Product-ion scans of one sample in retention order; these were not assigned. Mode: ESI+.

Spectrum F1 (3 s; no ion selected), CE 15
[72.9369, 21] | [95.0857, 18] | [128.9503, 18] | [172.8615, 22] | [184.0723, 100] | [190.8715, 18] | [201.0452, 69] | [219.0560, 16] | [279.0921, 85] | [351.1275, 26] | [365.1436, 41] | [381.1139, 16] | [383.1513, 17] | [794.6012, 18]

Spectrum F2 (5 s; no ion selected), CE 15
[72.9370, 24] | [95.0854, 17] | [128.9515, 17] | [172.8611, 36] | [184.0724, 100] | [190.8714, 19] | [201.0454, 79] | [208.8828, 23] | [219.0562, 18] | [279.0916, 92] | [280.0945, 17] | [351.1277, 29] | [365.1429, 35] | [794.5999, 20]

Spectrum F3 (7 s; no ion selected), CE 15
[72.9372, 26] | [128.9498, 20] | [140.0681, 20] | [172.8612, 44] | [173.0506, 19] | [184.0730, 100] | [190.8720, 24] | [201.0459, 81] | [208.8820, 23] | [219.0556, 22] | [279.0919, 100] | [280.0972, 25] | [351.1284, 21] | [365.1430, 30]

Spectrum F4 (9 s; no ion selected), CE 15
[72.9367, 25] | [140.0677, 17] | [172.8612, 46] | [180.8873, 18] | [184.0724, 74] | [190.8712, 21] | [201.0457, 75] | [208.8820, 24] | [219.0559, 17] | [226.8931, 20] | [279.0922, 100] | [280.0961, 18] | [301.0745, 17] | [365.1417, 30]

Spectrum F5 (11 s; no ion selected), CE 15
[72.9372, 24] | [113.9637, 18] | [128.9512, 21] | [140.0679, 25] | [172.8614, 44] | [184.0727, 62] | [190.8708, 20] | [201.0458, 92] | [208.8820, 31] | [219.0559, 27] | [226.8936, 20] | [279.0924, 100] | [280.0955, 26] | [301.0747, 18]

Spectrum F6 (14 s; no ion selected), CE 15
[72.9370, 22] | [113.9631, 18] | [128.9506, 17] | [140.0668, 17] | [172.8609, 41] | [180.8875, 23] | [184.0726, 56] | [190.8719, 27] | [201.0457, 87] | [208.8817, 23] | [219.0552, 24] | [279.0920, 100] | [280.0947, 19] | [301.0737, 17]

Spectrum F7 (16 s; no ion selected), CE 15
[72.9370, 27] | [84.9598, 15] | [113.9629, 20] | [140.0679, 26] | [172.8612, 38] | [180.8873, 24] | [184.0726, 24] | [185.9264, 20] | [190.8714, 24] | [201.0460, 85] | [208.8810, 24] | [219.0565, 27] | [279.0914, 100] | [280.0958, 21]

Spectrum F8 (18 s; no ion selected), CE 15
[72.9365, 19] | [113.9632, 16] | [128.9510, 15] | [140.0675, 25] | [168.9237, 16] | [172.8617, 35] | [173.0509, 13] | [180.8876, 16] | [184.0728, 15] | [190.8725, 15] | [201.0463, 65] | [208.8816, 21] | [219.0559, 26] | [279.0924, 100]

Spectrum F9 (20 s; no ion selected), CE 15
[72.9372, 30] | [84.9593, 20] | [128.9502, 20] | [140.0671, 24] | [172.8611, 38] | [173.0508, 18] | [180.8870, 18] | [185.9275, 20] | [190.8711, 24] | [201.0458, 91] | [208.8823, 22] | [219.0556, 30] | [279.0909, 100] | [280.0939, 25]

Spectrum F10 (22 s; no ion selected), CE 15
[72.9367, 20] | [113.9632, 15] | [128.9507, 28] | [131.9740, 17] | [140.0687, 20] | [167.9169, 13] | [172.8618, 31] | [190.8727, 17] | [201.0461, 74] | [208.8831, 22] | [219.0565, 20] | [226.8928, 19] | [279.0926, 100] | [280.0951, 22]

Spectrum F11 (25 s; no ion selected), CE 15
[72.9373, 22] | [84.9593, 13] | [140.0683, 20] | [172.8619, 24] | [173.0506, 15] | [180.8880, 15] | [185.9279, 17] | [190.8726, 20] | [201.0455, 90] | [208.8823, 23] | [219.0560, 25] | [226.8928, 15] | [279.0925, 100] | [280.0951, 22]

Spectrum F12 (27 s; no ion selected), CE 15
[72.9370, 23] | [140.0690, 22] | [172.8611, 22] | [173.0520, 14] | [180.8864, 16] | [185.9279, 20] | [201.0461, 89] | [203.9382, 16] | [208.8824, 18] | [219.0552, 30] | [226.8928, 14] | [279.0920, 100] | [280.0956, 20] | [301.0736, 13]

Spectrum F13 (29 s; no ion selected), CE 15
[72.9371, 21] | [140.0680, 15] | [172.8612, 20] | [173.0515, 11] | [180.8880, 15] | [185.9276, 13] | [190.8715, 16] | [201.0458, 71] | [208.8823, 14] | [219.0565, 28] | [226.8936, 12] | [279.0924, 100] | [280.0951, 21] | [301.0749, 15]

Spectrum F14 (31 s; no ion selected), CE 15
[72.9368, 25] | [84.9599, 13] | [113.9637, 17] | [140.0685, 19] | [172.8611, 33] | [180.8867, 16] | [190.8728, 17] | [201.0463, 79] | [203.9376, 16] | [208.8836, 25] | [219.0560, 23] | [226.8935, 15] | [279.0922, 100] | [301.0736, 14]

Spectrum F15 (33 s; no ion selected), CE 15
[72.9370, 58] | [89.0593, 29] | [90.9475, 36] | [113.9639, 40] | [133.0865, 33] | [143.8590, 27] | [172.8611, 88] | [180.8882, 44] | [190.8717, 52] | [197.8900, 38] | [201.0463, 77] | [208.8823, 58] | [279.0919, 100] | [318.7913, 27]

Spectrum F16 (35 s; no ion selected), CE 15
[90.9764, 19] | [261.1299, 20] | [305.1560, 27] | [319.1340, 13] | [349.1820, 22] | [371.1289, 42] | [375.2128, 100] | [376.2167, 20] | [379.1837, 27] | [388.1319, 11] | [389.1395, 35] | [393.2077, 13] | [397.1948, 18] | [451.1136, 11]

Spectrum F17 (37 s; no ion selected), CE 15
[305.1559, 12] | [349.1816, 11] | [357.2013, 8] | [361.1734, 8] | [371.1289, 18] | [375.2121, 100] | [376.2155, 18] | [379.1840, 58] | [380.1872, 12] | [389.1391, 16] | [393.2072, 7] | [397.1943, 48] | [398.1977, 9] | [451.1133, 8]

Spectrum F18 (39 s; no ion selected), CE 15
[299.1992, 9] | [305.1560, 8] | [319.1342, 11] | [349.1819, 7] | [357.2015, 8] | [371.1290, 33] | [372.1327, 7] | [375.2123, 100] | [376.2158, 19] | [379.1842, 32] | [389.1393, 30] | [397.1944, 21] | [722.3452, 9] | [723.3511, 12]

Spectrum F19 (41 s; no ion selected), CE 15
[129.0695, 9] | [131.0853, 10] | [155.0852, 9] | [281.1891, 10] | [299.1993, 21] | [319.1343, 16] | [371.1290, 44] | [372.1324, 9] | [375.2124, 100] | [376.2160, 20] | [389.1393, 44] | [391.1406, 10] | [722.3445, 16] | [723.3506, 22]

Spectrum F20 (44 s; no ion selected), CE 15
[129.0696, 18] | [131.0853, 20] | [281.1891, 21] | [299.1995, 43] | [317.2100, 20] | [319.1341, 34] | [371.1290, 97] | [372.1325, 22] | [375.2128, 78] | [389.1394, 100] | [390.1425, 23] | [407.1497, 19] | [722.3453, 59] | [723.3508, 56]

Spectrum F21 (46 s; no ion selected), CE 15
[131.0855, 19] | [281.1892, 21] | [299.1998, 41] | [317.2099, 20] | [319.1342, 33] | [371.1292, 94] | [372.1325, 22] | [375.2130, 80] | [388.1320, 29] | [389.1392, 100] | [390.1428, 22] | [407.1499, 21] | [722.3449, 63] | [723.3506, 51]

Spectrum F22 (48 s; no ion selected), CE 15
[129.0698, 20] | [131.0852, 20] | [281.1890, 20] | [299.1996, 43] | [319.1339, 30] | [371.1288, 91] | [372.1323, 22] | [375.2126, 93] | [388.1319, 31] | [389.1388, 100] | [390.1425, 23] | [407.1494, 20] | [722.3444, 55] | [723.3491, 44]

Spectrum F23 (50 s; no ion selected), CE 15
[91.0543, 17] | [129.0695, 21] | [131.0854, 20] | [155.0853, 18] | [169.1009, 20] | [281.1889, 24] | [299.1996, 47] | [317.2097, 22] | [371.1291, 49] | [375.2126, 100] | [376.2166, 20] | [388.1320, 18] | [389.1390, 50] | [722.3451, 18]

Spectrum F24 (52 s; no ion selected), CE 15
[129.0695, 29] | [131.0851, 26] | [155.0854, 23] | [169.1008, 22] | [281.1890, 28] | [299.1993, 55] | [317.2107, 25] | [319.1339, 25] | [371.1291, 84] | [375.2129, 100] | [376.2166, 22] | [388.1324, 37] | [389.1387, 79] | [722.3449, 26]

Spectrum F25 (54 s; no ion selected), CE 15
[117.0704, 24] | [129.0702, 33] | [131.0853, 26] | [155.0856, 25] | [201.0455, 37] | [279.0917, 38] | [281.1894, 26] | [299.1998, 56] | [317.2096, 27] | [319.1341, 28] | [371.1284, 96] | [375.2122, 100] | [388.1317, 65] | [389.1388, 96]

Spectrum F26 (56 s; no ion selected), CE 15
[72.9371, 47] | [91.0541, 34] | [105.0697, 33] | [129.0698, 33] | [131.0858, 30] | [155.0856, 31] | [172.8621, 31] | [201.0459, 87] | [279.0925, 100] | [299.1995, 65] | [371.1286, 98] | [375.2122, 73] | [388.1311, 64] | [389.1399, 84]

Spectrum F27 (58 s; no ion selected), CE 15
[72.9371, 27] | [113.9641, 20] | [129.0697, 20] | [172.8618, 27] | [173.0502, 19] | [201.0460, 68] | [208.8824, 24] | [219.0567, 30] | [279.0916, 100] | [299.1994, 32] | [371.1291, 45] | [375.2131, 35] | [388.1321, 33] | [389.1369, 31]

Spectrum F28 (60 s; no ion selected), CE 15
[72.9371, 21] | [113.9633, 18] | [172.8624, 21] | [173.0525, 13] | [201.0462, 77] | [208.8831, 16] | [219.0566, 19] | [226.8934, 13] | [279.0930, 100] | [299.1989, 13] | [371.1274, 15] | [371.1345, 14] | [375.2104, 18] | [389.1404, 18]

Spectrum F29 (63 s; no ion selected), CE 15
[72.9372, 27] | [113.9632, 17] | [129.0700, 14] | [131.9737, 21] | [140.0684, 16] | [172.8621, 32] | [180.8885, 18] | [190.8723, 16] | [197.8904, 16] | [201.0454, 74] | [208.8820, 18] | [219.0561, 32] | [279.0918, 100] | [280.0959, 15]

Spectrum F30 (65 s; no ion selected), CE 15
[72.9372, 24] | [113.9644, 15] | [131.9737, 12] | [140.0688, 14] | [172.8621, 33] | [179.8803, 11] | [190.8732, 14] | [201.0463, 67] | [202.0501, 12] | [208.8824, 14] | [219.0565, 18] | [279.0923, 100] | [280.0969, 12] | [371.1301, 11]

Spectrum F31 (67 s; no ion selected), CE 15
[72.9372, 22] | [84.9600, 11] | [172.8631, 26] | [173.0515, 15] | [180.8874, 17] | [190.8716, 22] | [197.8892, 17] | [201.0462, 91] | [208.8824, 20] | [219.0573, 36] | [226.8947, 13] | [279.0928, 100] | [280.0958, 24] | [301.0750, 11]

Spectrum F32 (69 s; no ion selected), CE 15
[72.9372, 20] | [90.9479, 10] | [113.9640, 12] | [140.0674, 10] | [172.8618, 23] | [173.0506, 12] | [180.8881, 12] | [197.8907, 10] | [201.0462, 66] | [208.8828, 17] | [219.0563, 16] | [226.8916, 10] | [279.0927, 100] | [280.0945, 13]

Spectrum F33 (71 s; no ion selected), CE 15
[72.9368, 24] | [113.9632, 17] | [131.9738, 13] | [168.9242, 14] | [172.8617, 27] | [180.8884, 18] | [190.8724, 14] | [201.0463, 90] | [202.0515, 15] | [208.8813, 18] | [219.0574, 47] | [226.8931, 15] | [279.0924, 100] | [280.0959, 24]

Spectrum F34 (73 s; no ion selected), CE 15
[72.9377, 20] | [113.9636, 16] | [131.9746, 12] | [140.0690, 12] | [168.9250, 11] | [172.8621, 23] | [179.8802, 11] | [180.8871, 10] | [190.8726, 11] | [201.0465, 63] | [208.8824, 16] | [219.0555, 23] | [279.0933, 100] | [280.0959, 22]

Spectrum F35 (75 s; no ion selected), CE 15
[72.9375, 31] | [113.9636, 14] | [131.9735, 11] | [162.8775, 11] | [172.8616, 20] | [173.0514, 12] | [180.8885, 18] | [190.8720, 14] | [201.0457, 75] | [208.8822, 11] | [219.0555, 24] | [226.8936, 10] | [279.0919, 100] | [280.0959, 29]

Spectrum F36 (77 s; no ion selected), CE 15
[72.9375, 26] | [113.9641, 11] | [140.0682, 14] | [168.9247, 12] | [172.8621, 18] | [173.0513, 14] | [174.9855, 12] | [190.8723, 14] | [201.0460, 80] | [202.0502, 11] | [208.8824, 20] | [219.0571, 19] | [279.0922, 100] | [280.0958, 28]

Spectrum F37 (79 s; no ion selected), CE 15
[72.9371, 15] | [113.9644, 12] | [131.9734, 13] | [172.8628, 17] | [173.0523, 9] | [180.8873, 11] | [190.8721, 12] | [197.8915, 10] | [201.0468, 67] | [208.8823, 12] | [219.0550, 19] | [226.8925, 10] | [279.0931, 100] | [280.0977, 11]

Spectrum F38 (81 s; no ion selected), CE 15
[72.9371, 25] | [84.9596, 11] | [113.9634, 12] | [140.0682, 16] | [180.8883, 15] | [186.9347, 13] | [190.8723, 14] | [201.0460, 69] | [202.0488, 18] | [208.8826, 19] | [219.0565, 24] | [226.8932, 11] | [279.0934, 100] | [280.0954, 19]

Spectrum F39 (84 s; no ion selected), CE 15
[72.9366, 15] | [84.9601, 15] | [113.9632, 19] | [168.9245, 10] | [172.8623, 25] | [173.0519, 10] | [190.8713, 17] | [197.8908, 13] | [201.0460, 90] | [208.8823, 20] | [219.0571, 28] | [226.8927, 12] | [279.0924, 100] | [280.0960, 14]

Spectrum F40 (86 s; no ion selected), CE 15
[72.9361, 20] | [90.9480, 10] | [113.9632, 16] | [131.9743, 14] | [168.9243, 10] | [170.9138, 9] | [172.8617, 19] | [180.8887, 12] | [201.0459, 100] | [208.8832, 21] | [219.0557, 20] | [226.8910, 11] | [279.0923, 100] | [280.0952, 18]

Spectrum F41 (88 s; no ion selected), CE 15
[72.9367, 20] | [90.9478, 11] | [113.9637, 10] | [140.0681, 13] | [172.8624, 23] | [173.0520, 12] | [190.8709, 11] | [197.8898, 12] | [201.0457, 71] | [202.0487, 12] | [208.8824, 20] | [219.0568, 27] | [279.0923, 100] | [280.0929, 21]

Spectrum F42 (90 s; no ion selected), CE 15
[72.9370, 14] | [113.9640, 8] | [131.9743, 11] | [140.0679, 9] | [172.8624, 20] | [174.9835, 11] | [180.8893, 11] | [186.9346, 8] | [190.8717, 10] | [201.0466, 70] | [208.8826, 10] | [219.0558, 16] | [279.0922, 100] | [280.0940, 16]

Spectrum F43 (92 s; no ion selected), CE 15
[72.9369, 13] | [84.9598, 13] | [113.9635, 10] | [140.0687, 10] | [172.8620, 18] | [173.0512, 13] | [180.8876, 11] | [190.8725, 11] | [201.0459, 67] | [208.8819, 14] | [219.0560, 27] | [279.0926, 100] | [280.0929, 12] | [301.0752, 10]

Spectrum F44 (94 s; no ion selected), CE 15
[72.9378, 14] | [84.9591, 15] | [131.9742, 14] | [140.0685, 16] | [172.8622, 25] | [173.0513, 19] | [180.8874, 22] | [190.8725, 14] | [201.0462, 93] | [202.0501, 14] | [208.8820, 21] | [219.0559, 19] | [279.0926, 100] | [280.0953, 23]

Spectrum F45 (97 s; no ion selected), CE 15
[72.9373, 16] | [113.9640, 9] | [168.9245, 8] | [172.8592, 11] | [172.8649, 9] | [173.0518, 9] | [180.8882, 9] | [190.8722, 11] | [201.0462, 67] | [202.0488, 12] | [208.8833, 12] | [219.0576, 24] | [279.0924, 100] | [280.0979, 14]

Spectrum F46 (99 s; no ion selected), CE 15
[72.9373, 16] | [113.9631, 13] | [140.0683, 8] | [168.9247, 8] | [172.8611, 16] | [173.0518, 11] | [179.8810, 10] | [180.8875, 11] | [190.8719, 13] | [201.0460, 72] | [208.8840, 13] | [219.0560, 20] | [279.0919, 100] | [280.0954, 15]

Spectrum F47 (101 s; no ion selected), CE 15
[72.9372, 18] | [84.9594, 11] | [113.9641, 11] | [131.9739, 10] | [172.8628, 20] | [173.0509, 11] | [180.8881, 16] | [188.9238, 10] | [201.0456, 82] | [202.0493, 10] | [208.8819, 11] | [219.0559, 29] | [279.0926, 100] | [280.0954, 19]

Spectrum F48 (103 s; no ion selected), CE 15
[72.9364, 26] | [113.9639, 15] | [131.9735, 11] | [168.9248, 10] | [172.8617, 17] | [173.0519, 14] | [180.8868, 12] | [190.8739, 11] | [201.0462, 68] | [202.0491, 11] | [208.8813, 12] | [219.0567, 18] | [279.0914, 100] | [280.0945, 19]

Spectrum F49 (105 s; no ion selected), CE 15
[72.9371, 24] | [84.9594, 10] | [131.9739, 13] | [172.8617, 16] | [173.0515, 16] | [180.8884, 11] | [197.8910, 14] | [201.0424, 35] | [201.0468, 80] | [202.0488, 11] | [219.0576, 41] | [226.8911, 13] | [279.0923, 100] | [280.0951, 29]

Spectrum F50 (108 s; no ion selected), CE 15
[72.9368, 18] | [131.9726, 8] | [140.0676, 9] | [172.8591, 9] | [173.0512, 13] | [174.9862, 10] | [180.8864, 10] | [188.9240, 8] | [190.8718, 9] | [201.0454, 73] | [208.8828, 13] | [219.0565, 30] | [279.0920, 100] | [280.0966, 29]

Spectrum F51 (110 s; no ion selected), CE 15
[72.9375, 14] | [84.9595, 12] | [113.9642, 8] | [131.9735, 16] | [170.9139, 8] | [172.8608, 17] | [173.0504, 13] | [197.8906, 9] | [201.0468, 91] | [208.8824, 17] | [219.0571, 26] | [226.8927, 11] | [279.0925, 100] | [280.0956, 18]

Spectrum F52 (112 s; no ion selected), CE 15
[72.9371, 17] | [84.9596, 12] | [113.9637, 8] | [131.9746, 8] | [172.8637, 11] | [173.0514, 10] | [180.8880, 8] | [190.8726, 8] | [201.0460, 69] | [202.0485, 10] | [208.8822, 15] | [219.0573, 23] | [279.0920, 100] | [280.0959, 16]

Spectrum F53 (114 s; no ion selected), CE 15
[72.9374, 10] | [84.9602, 11] | [113.9629, 12] | [140.0688, 13] | [171.0343, 10] | [173.0517, 16] | [180.8876, 14] | [190.8708, 10] | [197.8894, 11] | [201.0457, 85] | [208.8836, 16] | [219.0562, 25] | [279.0924, 100] | [280.0960, 22]

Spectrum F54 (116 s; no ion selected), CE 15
[72.9374, 13] | [84.9586, 12] | [140.0692, 13] | [168.9254, 9] | [172.8616, 14] | [173.0520, 14] | [180.8882, 14] | [188.9049, 10] | [190.8729, 14] | [201.0459, 78] | [208.8830, 15] | [219.0571, 25] | [279.0917, 100] | [280.0934, 12]

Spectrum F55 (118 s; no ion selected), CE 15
[72.9369, 21] | [113.9637, 11] | [140.0675, 9] | [152.9021, 8] | [172.8622, 16] | [173.0520, 12] | [174.9852, 11] | [190.8720, 7] | [201.0459, 67] | [208.8828, 13] | [219.0576, 22] | [279.0930, 100] | [280.0963, 18] | [301.0758, 8]

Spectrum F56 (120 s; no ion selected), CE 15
[72.9366, 16] | [84.9593, 10] | [113.9642, 10] | [131.9743, 9] | [140.0688, 9] | [172.8609, 9] | [174.9855, 10] | [180.8881, 9] | [186.9328, 10] | [201.0456, 70] | [208.8838, 11] | [219.0565, 19] | [279.0926, 100] | [280.0948, 24]

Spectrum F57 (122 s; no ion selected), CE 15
[72.9371, 19] | [113.9646, 14] | [140.0683, 21] | [156.9766, 11] | [168.9262, 18] | [172.8623, 25] | [173.0522, 26] | [174.9855, 12] | [180.8863, 12] | [201.0455, 92] | [208.8819, 15] | [219.0565, 21] | [279.0924, 100] | [280.0952, 20]

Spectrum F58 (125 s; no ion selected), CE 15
[72.9365, 15] | [84.9598, 10] | [113.9639, 13] | [140.0679, 16] | [168.9243, 11] | [172.8618, 14] | [173.0506, 16] | [180.8876, 9] | [201.0462, 82] | [202.0497, 11] | [208.8826, 18] | [219.0562, 34] | [279.0916, 100] | [280.0957, 21]

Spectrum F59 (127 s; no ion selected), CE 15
[72.9370, 12] | [91.0547, 8] | [131.9742, 8] | [140.0676, 20] | [172.8624, 10] | [173.0509, 8] | [174.9841, 8] | [190.8730, 9] | [201.0462, 74] | [202.0498, 19] | [208.8821, 10] | [219.0556, 23] | [279.0927, 100] | [280.0955, 12]

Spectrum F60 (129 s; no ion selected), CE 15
[72.9368, 19] | [113.9634, 9] | [140.0677, 10] | [168.9238, 11] | [172.8616, 20] | [173.0510, 10] | [180.8887, 10] | [188.9250, 11] | [201.0462, 86] | [208.8833, 9] | [219.0566, 21] | [226.8934, 9] | [279.0923, 100] | [280.0968, 19]

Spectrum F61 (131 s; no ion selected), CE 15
[72.9366, 13] | [84.9593, 9] | [131.9749, 12] | [170.9122, 8] | [172.8619, 13] | [173.0512, 13] | [174.9856, 14] | [180.8881, 10] | [190.8720, 8] | [201.0455, 74] | [219.0565, 19] | [226.8918, 13] | [279.0923, 100] | [280.0954, 20]

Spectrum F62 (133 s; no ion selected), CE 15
[72.9365, 9] | [84.9598, 11] | [113.9637, 15] | [140.0675, 13] | [149.9077, 10] | [170.9110, 10] | [172.8617, 17] | [173.0516, 12] | [179.8810, 12] | [201.0462, 82] | [208.8819, 11] | [219.0557, 24] | [279.0920, 100] | [280.0951, 16]

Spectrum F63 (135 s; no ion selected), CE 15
[72.9365, 14] | [140.0681, 9] | [168.9244, 10] | [172.8632, 12] | [173.0520, 9] | [180.8885, 12] | [188.9252, 11] | [190.8716, 9] | [201.0453, 70] | [202.0464, 8] | [208.8823, 13] | [219.0548, 28] | [279.0919, 100] | [280.0989, 16]

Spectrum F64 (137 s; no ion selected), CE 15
[72.9372, 9] | [84.9595, 14] | [113.9632, 11] | [140.0681, 10] | [168.9230, 11] | [172.8620, 13] | [173.0506, 20] | [180.8885, 9] | [190.8713, 10] | [201.0460, 65] | [208.8811, 11] | [219.0573, 23] | [226.8923, 9] | [279.0917, 100]

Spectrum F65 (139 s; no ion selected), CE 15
[72.9367, 12] | [84.9597, 11] | [113.9634, 9] | [140.0668, 9] | [168.9242, 9] | [172.8634, 12] | [174.9849, 8] | [186.9341, 9] | [201.0458, 95] | [202.0501, 12] | [208.8814, 11] | [219.0545, 24] | [279.0924, 100] | [280.0945, 13]

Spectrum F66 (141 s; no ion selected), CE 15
[72.9376, 13] | [113.9640, 9] | [140.0671, 15] | [170.9131, 9] | [172.8612, 12] | [173.0507, 14] | [188.9236, 10] | [201.0459, 80] | [202.0501, 9] | [208.8809, 10] | [219.0559, 28] | [279.0927, 100] | [280.0915, 15] | [280.0982, 11]

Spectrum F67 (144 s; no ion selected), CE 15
[72.9375, 16] | [113.9632, 17] | [131.9741, 11] | [140.0681, 13] | [170.9145, 10] | [172.8618, 16] | [173.0518, 13] | [174.9845, 11] | [188.9239, 12] | [201.0456, 91] | [202.0497, 17] | [219.0567, 24] | [279.0920, 100] | [280.0963, 22]

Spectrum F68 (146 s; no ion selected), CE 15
[72.9372, 22] | [84.9606, 10] | [131.9746, 11] | [168.9244, 11] | [170.9135, 16] | [172.8624, 13] | [173.0511, 10] | [174.9862, 13] | [188.9275, 12] | [190.8718, 11] | [201.0461, 88] | [219.0568, 25] | [279.0938, 100] | [280.0962, 19]

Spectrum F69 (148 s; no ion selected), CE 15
[72.9372, 19] | [84.9594, 9] | [140.0678, 15] | [156.9729, 8] | [172.8620, 16] | [174.9837, 9] | [180.8881, 9] | [196.9315, 8] | [201.0459, 78] | [202.0488, 8] | [219.0571, 23] | [220.0594, 7] | [279.0934, 100] | [280.0955, 13]

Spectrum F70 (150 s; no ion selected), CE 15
[72.9367, 12] | [84.9600, 12] | [140.0678, 12] | [172.8624, 16] | [174.9864, 17] | [180.8869, 14] | [197.8911, 11] | [201.0461, 100] | [208.8822, 14] | [219.0537, 29] | [219.0596, 25] | [279.0865, 30] | [279.0928, 97] | [280.0953, 25]

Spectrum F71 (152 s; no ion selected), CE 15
[84.9600, 10] | [113.9632, 18] | [140.0694, 12] | [155.9751, 9] | [168.9207, 12] | [170.9149, 17] | [172.8620, 19] | [188.9259, 13] | [190.8717, 8] | [201.0459, 75] | [208.8822, 21] | [219.0560, 24] | [279.0915, 100] | [280.0960, 25]

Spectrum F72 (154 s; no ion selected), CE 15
[72.9374, 19] | [84.9592, 9] | [131.9732, 10] | [172.8607, 12] | [173.0505, 9] | [180.8873, 9] | [188.9249, 10] | [190.8693, 9] | [201.0454, 91] | [202.0492, 12] | [208.8824, 10] | [219.0569, 24] | [279.0916, 100] | [280.0974, 13]

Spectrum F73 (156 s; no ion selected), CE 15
[72.9372, 15] | [113.9641, 8] | [118.0862, 8] | [131.9737, 8] | [140.0681, 11] | [170.9133, 8] | [172.8605, 9] | [174.9849, 9] | [201.0461, 67] | [202.0505, 12] | [208.8823, 8] | [219.0567, 25] | [279.0916, 100] | [280.0953, 10]

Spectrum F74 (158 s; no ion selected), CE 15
[72.9372, 16] | [140.0676, 12] | [170.9152, 11] | [172.8618, 16] | [173.0503, 16] | [174.9848, 14] | [180.8890, 11] | [188.9237, 14] | [201.0465, 100] | [202.0500, 11] | [208.8809, 13] | [219.0567, 39] | [279.0924, 99] | [280.0909, 13]

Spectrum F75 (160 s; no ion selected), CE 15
[84.9598, 14] | [152.9028, 8] | [168.9239, 9] | [170.9128, 9] | [172.8626, 17] | [173.0508, 9] | [188.9246, 12] | [190.8721, 18] | [201.0460, 81] | [202.0480, 9] | [208.8829, 8] | [219.0570, 26] | [279.0925, 100] | [280.0954, 15]

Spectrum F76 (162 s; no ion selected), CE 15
[72.9374, 19] | [131.9742, 9] | [168.9253, 9] | [170.9148, 12] | [172.8615, 10] | [173.0519, 20] | [180.8889, 10] | [184.9266, 9] | [188.9244, 13] | [201.0463, 64] | [219.0566, 32] | [226.8928, 10] | [279.0923, 100] | [280.0961, 17]

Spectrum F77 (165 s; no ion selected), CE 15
[72.9371, 16] | [131.9752, 8] | [156.9745, 8] | [170.9152, 8] | [172.8616, 14] | [173.0517, 12] | [180.8884, 11] | [188.9244, 16] | [201.0461, 82] | [202.0499, 12] | [219.0565, 28] | [226.8928, 9] | [279.0936, 100] | [280.0966, 24]

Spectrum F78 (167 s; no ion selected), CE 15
[72.9368, 11] | [140.0680, 9] | [170.9135, 10] | [172.8597, 11] | [173.0505, 9] | [174.9842, 8] | [180.8876, 8] | [201.0460, 74] | [202.0495, 9] | [208.8829, 8] | [219.0575, 28] | [226.8932, 8] | [279.0917, 100] | [280.0979, 18]

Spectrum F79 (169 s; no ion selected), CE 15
[72.9376, 16] | [140.0691, 12] | [172.8620, 10] | [173.0522, 20] | [174.9847, 13] | [180.8878, 8] | [188.9246, 14] | [190.8727, 10] | [201.0460, 77] | [208.8826, 8] | [219.0557, 16] | [279.0925, 100] | [280.0967, 30] | [318.7970, 9]

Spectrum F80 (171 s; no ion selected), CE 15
[72.9375, 14] | [84.9595, 10] | [113.9635, 9] | [140.0693, 8] | [168.9259, 8] | [172.8612, 8] | [173.0520, 12] | [174.9846, 11] | [188.9222, 7] | [201.0463, 75] | [208.8831, 9] | [219.0563, 29] | [279.0919, 100] | [280.0956, 21]

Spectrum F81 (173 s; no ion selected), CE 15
[72.9374, 11] | [84.9598, 9] | [140.0674, 13] | [172.8621, 12] | [173.0514, 14] | [174.9838, 10] | [188.9236, 10] | [201.0454, 69] | [202.0500, 12] | [208.8823, 15] | [219.0553, 20] | [226.8922, 9] | [279.0925, 100] | [280.0959, 20]

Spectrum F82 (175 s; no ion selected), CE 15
[72.9373, 16] | [84.9602, 12] | [113.9634, 9] | [140.0681, 12] | [168.9247, 10] | [172.8617, 11] | [173.0507, 13] | [174.9842, 18] | [201.0462, 67] | [202.0492, 11] | [208.8805, 16] | [219.0571, 18] | [279.0928, 100] | [280.0966, 17]

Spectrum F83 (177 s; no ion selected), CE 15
[131.9745, 13] | [168.9243, 11] | [170.9137, 8] | [171.0359, 7] | [172.8605, 9] | [188.9262, 8] | [190.8716, 9] | [201.0464, 63] | [202.0508, 8] | [219.0541, 19] | [219.0592, 13] | [226.8934, 9] | [279.0927, 100] | [280.0963, 23]

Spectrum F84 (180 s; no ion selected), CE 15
[72.9368, 12] | [170.9152, 10] | [172.8620, 19] | [173.0521, 10] | [174.9841, 16] | [188.9253, 9] | [197.8925, 8] | [201.0452, 82] | [202.0491, 14] | [208.8828, 17] | [219.0569, 28] | [226.8940, 8] | [279.0934, 100] | [280.0935, 24]

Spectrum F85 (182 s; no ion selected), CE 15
[72.9371, 11] | [131.9752, 9] | [140.0682, 12] | [168.9243, 9] | [170.9141, 13] | [172.8629, 11] | [173.0511, 20] | [180.8887, 9] | [201.0463, 79] | [202.0483, 8] | [208.8826, 10] | [219.0569, 29] | [279.0930, 100] | [280.0950, 13]

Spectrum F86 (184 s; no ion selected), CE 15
[72.9369, 7] | [84.9601, 8] | [113.9636, 9] | [131.9742, 9] | [140.0694, 14] | [156.9734, 8] | [172.8605, 13] | [173.0515, 15] | [201.0458, 66] | [202.0499, 8] | [208.8827, 9] | [219.0568, 26] | [279.0919, 100] | [280.0970, 18]

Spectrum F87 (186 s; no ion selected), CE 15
[72.9368, 14] | [84.9595, 10] | [113.9636, 12] | [140.0685, 10] | [170.9126, 7] | [173.0504, 13] | [180.8896, 8] | [190.8740, 7] | [201.0462, 75] | [208.8829, 8] | [219.0557, 27] | [226.8930, 9] | [279.0922, 100] | [280.0951, 18]

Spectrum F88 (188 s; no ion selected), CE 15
[72.9362, 11] | [84.9603, 10] | [113.9644, 9] | [140.0685, 10] | [170.9139, 10] | [172.8623, 12] | [173.0498, 12] | [174.9830, 11] | [188.9239, 9] | [197.8902, 8] | [201.0462, 68] | [219.0561, 19] | [279.0920, 100] | [280.0987, 13]

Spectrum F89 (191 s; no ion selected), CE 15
[72.9372, 14] | [131.9750, 11] | [140.0686, 9] | [172.8625, 13] | [173.0485, 9] | [174.9847, 13] | [180.8879, 11] | [190.8726, 11] | [201.0454, 86] | [202.0478, 10] | [208.8834, 11] | [219.0570, 25] | [279.0918, 100] | [280.0938, 13]

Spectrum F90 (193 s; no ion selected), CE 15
[72.9365, 11] | [116.9716, 9] | [131.9739, 10] | [140.0688, 10] | [172.8607, 14] | [173.0529, 10] | [174.9838, 9] | [184.9308, 9] | [188.9247, 12] | [201.0461, 81] | [202.0489, 9] | [219.0558, 37] | [279.0927, 100] | [280.0961, 20]

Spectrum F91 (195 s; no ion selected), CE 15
[72.9373, 12] | [140.0687, 9] | [152.9050, 8] | [170.9126, 8] | [172.8619, 9] | [173.0506, 8] | [180.8871, 10] | [188.9230, 11] | [190.8718, 8] | [201.0455, 81] | [202.0490, 9] | [219.0557, 25] | [279.0925, 100] | [280.0959, 26]

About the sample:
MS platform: Waters SYNAPT G2-S
